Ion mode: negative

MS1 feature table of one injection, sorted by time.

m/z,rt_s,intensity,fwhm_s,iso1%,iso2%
125.873,427,2.4e1,14,-,-
117.929,427,2.2e1,4,-,-
206.973,427,2.2e1,7,-,-
262.853,427,1.0e1,4,-,-
190.882,427,4.1e0,3,-,-
160.842,428,1.2e1,2,-,-
215.867,428,8.1e0,8,-,-
342.838,428,3.0e0,3,-,-
173.867,428,1.2e1,7,-,-
176.846,428,8.0e0,4,-,-
113.941,429,2.4e0,5,-,-
199.852,429,7.1e0,4,-,-
175.877,429,5.1e0,5,-,-
232.043,429,4.1e0,4,-,-
147.897,429,4.1e0,4,-,-
100.930,430,1.6e1,5,-,-
217.867,430,1.1e1,3,-,-
126.877,430,3.0e0,3,-,-
120.908,430,3.0e0,4,-,-
145.931,430,1.0e1,5,-,-
207.833,431,6.8e0,4,-,-
138.906,431,3.0e0,3,-,-
206.974,431,2.6e1,8,-,-
159.868,431,1.0e1,4,-,-
152.896,431,5.1e0,5,-,-
157.870,431,3.0e0,3,-,-
143.996,431,3.0e0,4,-,-
127.873,432,2.1e1,6,-,-
174.871,432,9.1e0,6,-,-
793.312,432,4.1e0,4,-,-
599.264,432,2.0e0,4,-,-
143.864,433,5.1e0,3,-,-
593.290,433,3.0e0,5,-,-
112.982,433,6.1e0,6,-,-
134.892,434,1.3e1,4,-,-
217.861,434,9.1e0,4,-,-
603.312,434,5.1e0,5,-,-
103.920,434,1.6e1,5,-,-
163.842,434,2.0e0,4,-,-
160.845,435,6.1e0,8,-,-
165.906,435,5.1e0,4,-,-
187.979,435,3.0e0,7,-,-
791.348,435,3.0e0,6,-,-
115.924,435,2.3e1,6,-,-
100.933,435,1.8e1,14,-,-
173.873,435,1.2e1,5,-,-
529.249,435,4.1e0,3,-,-
114.935,436,1.1e1,5,-,-
127.868,437,1.5e1,6,-,-
183.014,437,1.2e1,3,-,-
162.841,437,9.4e0,4,-,-
154.944,437,3.0e0,5,-,-
837.226,437,2.0e0,3,-,-
136.879,437,5.1e0,5,-,-
176.860,438,3.0e0,7,-,-
160.892,438,3.0e0,4,-,-
183.016,439,1.2e1,3,-,-
123.904,439,1.0e1,8,-,-
178.989,439,7.1e0,5,-,-
122.895,439,7.1e0,7,-,-
517.296,439,3.0e0,4,-,-
137.009,439,3.9e1,12,-,-
141.867,440,5.1e0,3,-,-
112.983,440,5.1e0,7,-,-
218.870,440,8.1e0,7,-,-
125.876,441,2.6e1,10,-,-
114.930,441,8.1e0,4,-,-
233.914,441,2.0e0,4,-,-
125.926,441,8.8e0,5,-,-
114.938,441,7.2e0,6,-,-
127.873,442,1.4e1,9,-,-
136.887,442,9.5e0,4,-,-
145.927,443,2.1e1,3,-,-
199.859,443,5.7e0,5,-,-
162.985,444,1.5e1,11,-,-
103.917,444,1.4e1,5,-,-
134.988,444,1.2e1,20,-,-
123.901,444,6.4e0,8,-,-
162.836,445,1.0e1,4,-,-
206.973,445,1.8e1,4,-,-
146.938,445,1.5e1,8,-,-
183.012,447,1.7e1,11,-,-
118.991,447,8.1e0,5,-,-
117.926,447,2.2e1,11,-,-
216.860,447,4.1e0,4,-,-
926.460,447,3.0e0,3,-,-
146.886,448,4.1e0,4,-,-
182.867,448,3.0e0,3,-,-
145.934,449,1.5e1,7,-,-
153.869,449,4.1e0,4,-,-
707.318,449,1.1e1,6,-,-
125.874,450,2.2e1,8,-,-
102.946,450,2.2e1,3,-,-
391.105,450,6.1e0,3,-,-
102.948,450,3.0e1,20,-,-
112.985,451,5.1e0,3,-,-
369.161,451,1.0e1,7,-,-
187.848,451,8.1e0,5,-,-
589.386,451,3.0e0,3,-,-
128.881,451,3.0e0,4,-,-
199.848,452,4.1e0,5,-,-
469.776,452,4.1e0,4,-,-
263.854,452,3.0e0,4,-,-
146.940,453,1.4e1,10,-,-
347.816,453,3.0e0,4,-,-
217.858,454,8.1e0,4,-,-
122.893,455,1.0e1,2,-,-
173.869,455,1.3e1,11,-,-
329.229,455,8.1e0,3,-,-
548.073,456,5.1e0,6,-,-
118.897,456,3.0e0,4,-,-
915.353,456,2.0e0,3,-,-
160.848,456,7.3e0,3,-,-
203.856,456,2.0e0,3,-,-
206.971,457,1.7e1,2,-,-
857.452,457,2.0e0,5,-,-
117.930,458,2.1e1,12,-,-
145.930,458,1.3e1,5,-,-
146.936,458,1.1e1,4,-,-
262.855,458,8.1e0,4,-,-
143.858,458,4.6e0,3,-,-
229.012,458,4.1e0,6,-,-
120.902,458,4.1e0,3,-,-
104.925,458,4.1e0,6,-,-
368.747,458,3.0e0,4,-,-
465.790,458,2.0e0,6,-,-
135.900,458,1.0e1,5,-,-
190.924,458,6.1e0,4,-,-
115.920,459,3.6e1,35,-,-
118.993,459,9.1e0,6,-,-
369.170,459,7.1e0,5,-,-
670.399,459,2.0e0,3,-,-
112.989,460,7.9e0,3,-,-
157.874,460,6.1e0,4,-,-
344.866,460,6.1e0,4,-,-
151.923,460,6.1e0,4,-,-
735.058,460,2.0e0,4,-,-
287.772,460,2.0e0,4,-,-
113.925,461,3.0e0,4,-,-
637.603,461,2.1e0,3,-,-
127.872,461,1.5e1,6,-,-
144.921,461,1.2e1,9,-,-
187.855,461,8.6e0,4,-,-
252.816,461,3.0e0,5,-,-
146.941,462,1.6e1,7,-,-
145.930,462,1.4e1,4,-,-
195.812,462,6.1e0,3,-,-
179.842,462,3.0e0,4,-,-
742.565,462,2.0e0,5,-,-
125.874,462,2.4e1,10,-,-
179.935,462,2.0e0,5,-,-
114.937,463,1.8e1,7,-,-
101.942,463,1.1e1,8,-,-
174.878,463,8.3e0,8,-,-
1099.402,463,2.0e0,5,-,-
174.830,464,3.0e0,4,-,-
1452.048,464,2.0e0,4,-,-
785.376,464,2.0e0,6,-,-
137.008,464,3.5e1,22,-,-
129.871,464,2.0e0,4,-,-
822.431,464,2.0e0,3,-,-
127.869,465,1.6e1,6,-,-
113.921,465,4.1e0,6,-,-
218.866,465,6.9e0,6,-,-
157.857,465,4.1e0,3,-,-
232.058,465,3.0e0,3,-,-
215.868,466,7.1e0,5,-,-
136.894,466,8.3e0,3,-,-
141.867,466,6.1e0,4,-,-
147.896,466,4.1e0,8,-,-
115.922,467,2.5e1,7,-,-
206.973,467,1.9e1,9,-,-
125.925,467,9.1e0,5,-,-
156.891,467,3.0e0,4,-,-
835.558,467,2.0e0,7,-,-
146.937,467,1.4e1,8,-,-
172.865,467,8.1e0,6,-,-
152.898,467,5.1e0,5,-,-
165.908,467,4.1e0,4,-,-
100.930,468,1.8e1,6,-,-
217.868,468,1.0e1,6,-,-
153.876,468,9.1e0,7,-,-
114.932,468,8.1e0,6,-,-
187.987,468,6.1e0,3,-,-
146.880,468,2.0e0,3,-,-
162.981,468,1.2e1,7,-,-
178.981,468,9.8e0,6,-,-
134.988,468,7.3e0,4,-,-
342.826,469,4.1e0,3,-,-
145.932,470,1.1e1,15,-,-
225.890,470,5.1e0,4,-,-
157.866,470,5.1e0,5,-,-
202.840,470,3.0e0,4,-,-
159.982,470,2.0e0,4,-,-
195.816,470,5.1e0,3,-,-
203.836,471,2.0e0,4,-,-
262.850,471,1.0e1,4,-,-
136.895,471,9.1e0,3,-,-
148.896,471,5.2e0,4,-,-
270.848,471,4.1e0,4,-,-
174.870,472,1.2e1,4,-,-
141.868,472,7.0e0,6,-,-
178.868,472,4.1e0,4,-,-
325.171,472,3.0e0,5,-,-
118.014,472,3.0e0,7,-,-
175.863,472,5.1e0,5,-,-
170.832,473,9.1e0,4,-,-
112.987,473,7.1e0,6,-,-
199.798,473,4.1e0,4,-,-
141.929,473,2.0e0,4,-,-
103.918,473,1.7e1,12,-,-
158.883,473,4.1e0,4,-,-
185.881,473,3.0e0,2,-,-
125.928,474,1.1e1,4,-,-
215.874,474,8.1e0,3,-,-
151.881,474,3.0e0,4,-,-
287.764,474,2.0e0,4,-,-
173.870,475,1.0e1,5,-,-
125.906,475,7.1e0,4,-,-
134.985,476,1.0e1,19,-,-
118.990,476,8.1e0,7,-,-
162.984,477,1.2e1,8,-,-
172.838,477,7.0e0,4,-,-
180.894,477,6.1e0,3,-,-
170.841,477,4.1e0,3,-,-
127.869,477,1.9e1,5,-,-
130.893,477,2.0e0,3,-,-
125.875,478,2.7e1,8,-,-
146.934,478,1.6e1,5,-,-
151.903,478,5.1e0,5,-,-
206.973,478,1.7e1,4,-,-
634.023,478,7.1e0,4,-,-
170.841,478,4.1e0,3,-,-
117.929,479,2.0e1,13,-,-
177.912,479,2.0e0,5,-,-
562.099,480,3.6e1,8,-,-
160.838,480,1.1e1,4,-,-
505.156,480,8.1e0,7,-,-
476.089,480,8.1e0,6,-,-
178.859,480,4.1e0,5,-,-
563.103,480,3.9e1,7,-,-
534.111,480,1.7e1,3,-,-
473.124,480,5.1e0,4,-,-
127.873,481,1.8e1,11,-,-
146.940,481,1.7e1,5,-,-
564.096,481,9.4e0,4,-,-
535.097,481,7.1e0,8,-,-
369.178,481,7.4e0,4,-,-
187.849,481,5.1e0,4,-,-
123.903,482,7.1e0,2,-,-
173.875,483,1.5e1,6,-,-
114.940,483,1.2e1,4,-,-
134.892,483,1.2e1,5,-,-
171.929,483,3.0e0,8,-,-
128.879,484,5.1e0,5,-,-
144.923,485,1.6e1,18,-,-
207.834,485,8.1e0,3,-,-
103.922,485,1.4e1,6,-,-
178.980,486,1.0e1,7,-,-
159.871,486,8.1e0,4,-,-
125.872,487,2.7e1,10,-,-
143.983,487,5.1e0,3,-,-
102.951,487,2.8e1,6,-,-
145.929,487,1.2e1,4,-,-
122.896,488,6.1e0,5,-,-
143.872,488,5.1e0,5,-,-
561.132,488,3.0e0,2,-,-
127.870,489,2.0e1,18,-,-
217.867,489,7.1e0,6,-,-
162.897,489,7.1e0,3,-,-
562.091,489,2.5e1,8,-,-
206.972,489,1.9e1,10,-,-
352.856,489,8.1e0,3,-,-
118.935,490,6.1e0,3,-,-
137.900,490,4.1e0,3,-,-
119.914,491,4.1e0,5,-,-
144.873,491,2.0e0,4,-,-
161.868,491,8.1e0,5,-,-
129.875,491,6.1e0,5,-,-
344.856,491,4.1e0,4,-,-
125.874,492,3.0e1,10,-,-
125.933,492,1.4e1,5,-,-
183.014,492,1.3e1,5,-,-
101.952,492,3.0e0,4,-,-
126.927,492,3.0e0,4,-,-
141.869,492,1.0e1,14,-,-
112.992,492,4.1e0,5,-,-
112.989,493,1.0e1,4,-,-
150.905,493,4.1e0,4,-,-
679.013,494,5.1e0,5,-,-
562.106,494,1.4e1,4,-,-
146.936,494,1.2e1,5,-,-
129.930,494,4.1e0,2,-,-
183.009,495,1.1e1,5,-,-
153.870,495,5.1e0,3,-,-
115.921,496,3.4e1,7,-,-
122.899,496,6.9e0,5,-,-
179.849,496,3.0e0,5,-,-
257.882,496,2.0e0,4,-,-
550.715,496,2.0e0,5,-,-
134.989,497,1.4e1,9,-,-
118.994,498,8.1e0,5,-,-
205.843,498,7.1e0,4,-,-
633.996,498,3.0e0,5,-,-
262.861,499,1.2e1,5,-,-
517.138,499,3.0e0,5,-,-
189.865,499,3.0e0,6,-,-
179.841,499,3.0e0,2,-,-
217.862,500,1.0e1,5,-,-
344.864,500,3.0e0,5,-,-
125.926,500,1.5e1,9,-,-
137.009,501,3.8e1,28,-,-
164.899,501,2.0e0,5,-,-
699.563,501,2.0e0,4,-,-
195.805,501,6.1e0,4,-,-
188.855,501,3.0e0,5,-,-
638.120,501,2.0e0,3,-,-
146.941,502,2.2e1,8,-,-
162.986,502,8.1e0,4,-,-
122.887,502,7.1e0,4,-,-
120.892,502,2.0e0,5,-,-
170.841,502,7.2e0,9,-,-
102.949,503,3.0e1,49,-,-
145.933,503,1.3e1,4,-,-
128.931,503,6.1e0,6,-,-
143.871,503,4.1e0,4,-,-
449.152,503,2.0e0,5,-,-
134.894,503,2.2e1,3,-,-
141.866,503,9.1e0,11,-,-
110.952,503,3.0e0,2,-,-
217.854,504,8.1e0,5,-,-
130.894,504,3.0e0,4,-,-
491.708,504,2.0e0,4,-,-
100.932,504,2.7e1,11,-,-
190.869,505,5.1e0,4,-,-
114.933,505,8.1e0,10,-,-
118.016,505,3.0e0,3,-,-
102.947,506,2.7e1,4,-,-
187.857,506,6.6e0,4,-,-
154.947,506,3.0e0,3,-,-
183.012,507,1.1e1,3,-,-
114.938,507,1.0e1,7,-,-
262.865,507,7.1e0,7,-,-
198.865,507,6.1e0,4,-,-
171.940,507,3.0e0,5,-,-
485.283,507,2.0e0,5,-,-
127.870,507,1.7e1,6,-,-
145.929,507,1.3e1,8,-,-
174.876,507,1.1e1,4,-,-
183.855,507,5.1e0,5,-,-
135.894,508,8.4e0,4,-,-
215.867,508,8.2e0,6,-,-
679.095,508,3.0e0,4,-,-
104.924,508,6.1e0,3,-,-
175.859,508,6.1e0,4,-,-
368.958,509,3.0e0,4,-,-
190.927,509,8.1e0,3,-,-
272.789,509,5.1e0,5,-,-
168.840,509,4.5e0,4,-,-
143.865,509,3.0e0,7,-,-
162.837,510,1.3e1,9,-,-
118.993,510,9.1e0,4,-,-
163.863,510,7.1e0,3,-,-
233.910,510,3.0e0,4,-,-
103.922,511,1.8e1,3,-,-
118.927,511,8.1e0,5,-,-
187.977,511,5.1e0,4,-,-
206.971,512,1.9e1,18,-,-
113.931,512,5.8e0,3,-,-
125.932,512,1.2e1,6,-,-
160.844,513,1.2e1,4,-,-
112.982,513,7.1e0,4,-,-
125.874,513,2.9e1,7,-,-
677.138,513,3.0e0,4,-,-
641.631,513,3.0e0,3,-,-
169.901,514,6.1e0,5,-,-
146.880,514,4.1e0,4,-,-
317.210,514,2.0e0,3,-,-
102.947,514,2.3e1,5,-,-
117.928,514,2.2e1,31,-,-
122.896,514,5.9e0,11,-,-
118.944,514,5.9e0,4,-,-
153.903,514,4.1e0,4,-,-
1864.365,514,2.0e0,5,-,-
114.932,515,1.3e1,5,-,-
199.850,515,1.1e1,3,-,-
172.827,515,5.8e0,5,-,-
146.939,515,1.6e1,11,-,-
162.984,515,1.0e1,6,-,-
159.868,515,9.1e0,6,-,-
207.844,515,8.1e0,4,-,-
168.834,515,7.1e0,5,-,-
154.903,515,3.0e0,5,-,-
217.858,516,1.3e1,8,-,-
815.541,516,3.0e0,3,-,-
128.927,516,3.0e0,4,-,-
100.934,516,2.5e1,4,-,-
173.876,516,1.8e1,3,-,-
197.809,516,1.1e1,13,-,-
125.926,517,1.2e1,7,-,-
